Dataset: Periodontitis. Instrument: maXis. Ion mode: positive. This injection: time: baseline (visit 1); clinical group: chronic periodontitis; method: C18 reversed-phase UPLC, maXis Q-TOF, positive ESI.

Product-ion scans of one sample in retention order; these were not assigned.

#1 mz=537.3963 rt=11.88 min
158.971	5
265.957	8
328.060	6
401.928	5
472.376	6
535.526	6
537.393	100

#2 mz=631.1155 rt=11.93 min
158.964	14
226.954	12
362.925	10
425.133	4
430.910	4
551.856	4
560.510	3
598.394	5
628.906	4
631.112	100

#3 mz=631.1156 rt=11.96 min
158.963	4
226.953	4
322.863	2
338.335	1
371.154	1
400.849	2
563.457	3
598.400	3
627.427	1
629.441	2
629.510	2
631.115	100

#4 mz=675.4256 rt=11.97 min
184.072	10
265.965	7
419.180	5
469.924	3
537.388	6
554.824	5
671.439	4
673.547	4
675.425	100

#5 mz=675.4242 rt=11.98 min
119.084	3
184.074	4
263.135	2
264.144	2
265.961	2
401.955	2
419.190	3
538.519	2
541.353	2
586.806	2
605.532	2
640.425	2
673.505	2
675.423	100

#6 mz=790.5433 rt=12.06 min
165.009	4
184.078	3
311.192	3
495.577	2
537.293	2
722.552	100
723.557	39
723.656	3
724.558	17
725.553	5
744.531	8
757.017	3

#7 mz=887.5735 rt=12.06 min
185.047	8
226.953	6
494.567	35
495.573	14
522.592	8
538.424	8
631.338	14
633.335	6
659.361	10
725.517	7
794.690	6
884.607	48
885.613	25
887.568	100

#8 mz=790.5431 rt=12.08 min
130.158	5
198.972	3
297.067	3
494.569	3
656.527	2
721.597	3
722.552	100
723.446	2
723.556	40
724.559	14
724.794	2
725.569	3
744.545	4
778.739	2

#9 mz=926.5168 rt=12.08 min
226.952	14
495.568	7
522.600	8
537.389	16
538.395	7
722.550	100
723.555	37
724.559	20
744.534	8
791.560	9
844.704	7
880.530	11
922.020	9
923.006	7

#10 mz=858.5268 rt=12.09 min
226.943	6
247.242	8
264.266	10
282.272	8
459.972	6
494.569	8
495.572	6
590.872	5
722.553	100
723.558	65
724.557	24
725.557	8
771.734	6
856.654	5

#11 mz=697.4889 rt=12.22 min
184.075	18
226.954	33
252.271	17
257.214	15
264.269	40
265.274	20
282.274	25
326.313	15
441.245	18
469.275	22
497.298	17
553.550	17
682.566	17
697.487	100

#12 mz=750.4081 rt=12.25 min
361.137	7
375.298	7
693.383	6
694.355	6
695.366	7
696.363	6
706.792	7
709.383	100
710.390	48
711.379	50
712.381	19
713.389	8
713.995	6
748.572	7

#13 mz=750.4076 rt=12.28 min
162.943	7
496.304	8
577.526	7
685.495	7
686.513	6
694.351	6
694.405	6
709.383	100
710.385	47
710.466	6
711.380	54
712.394	24
748.581	10
750.404	8

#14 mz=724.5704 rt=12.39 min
129.987	5
158.967	8
226.953	6
392.865	5
441.250	8
469.285	7
495.287	5
670.805	5
685.436	9
686.436	8
721.507	9
721.589	9
722.549	23
724.568	100

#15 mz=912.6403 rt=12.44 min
226.944	4
362.918	8
423.326	4
494.566	12
522.601	10
523.604	4
772.858	6
857.324	5
909.620	8
909.655	4
912.638	100

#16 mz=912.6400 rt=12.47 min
226.949	11
313.195	4
347.087	5
494.564	4
495.562	5
522.595	9
523.606	4
527.379	4
592.813	4
818.745	5
868.065	4
909.582	4
909.658	4
912.639	100

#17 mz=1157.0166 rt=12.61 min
158.961	5
226.948	4
494.565	100
495.570	40
496.567	7
587.879	3
617.858	2
829.681	3
853.827	3
868.375	3
1065.669	2
1073.881	3
1155.296	3
1157.019	13

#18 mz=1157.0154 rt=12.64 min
226.952	3
494.567	100
495.567	55
495.762	3
496.032	4
496.574	10
497.563	4
512.918	6
841.697	4
880.260	4
1088.694	4
1091.728	4
1153.568	3
1157.004	13

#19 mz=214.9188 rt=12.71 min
112.924	18
125.985	20
130.933	20
134.942	9
140.918	27
143.996	12
158.929	100
176.940	16
178.944	9
182.936	11
186.920	22
191.940	15
200.948	10
214.917	18

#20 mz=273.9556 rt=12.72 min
112.922	9
140.916	20
158.928	50
162.937	9
186.923	22
204.937	19
212.945	14
214.918	100
222.938	9
230.932	9
232.926	59
234.957	9
244.939	12
250.938	46

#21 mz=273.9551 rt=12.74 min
140.917	33
158.928	47
176.937	23
180.944	18
186.921	12
194.946	12
210.944	16
214.918	100
218.949	12
232.928	78
234.952	21
250.939	75
251.936	18
253.948	13
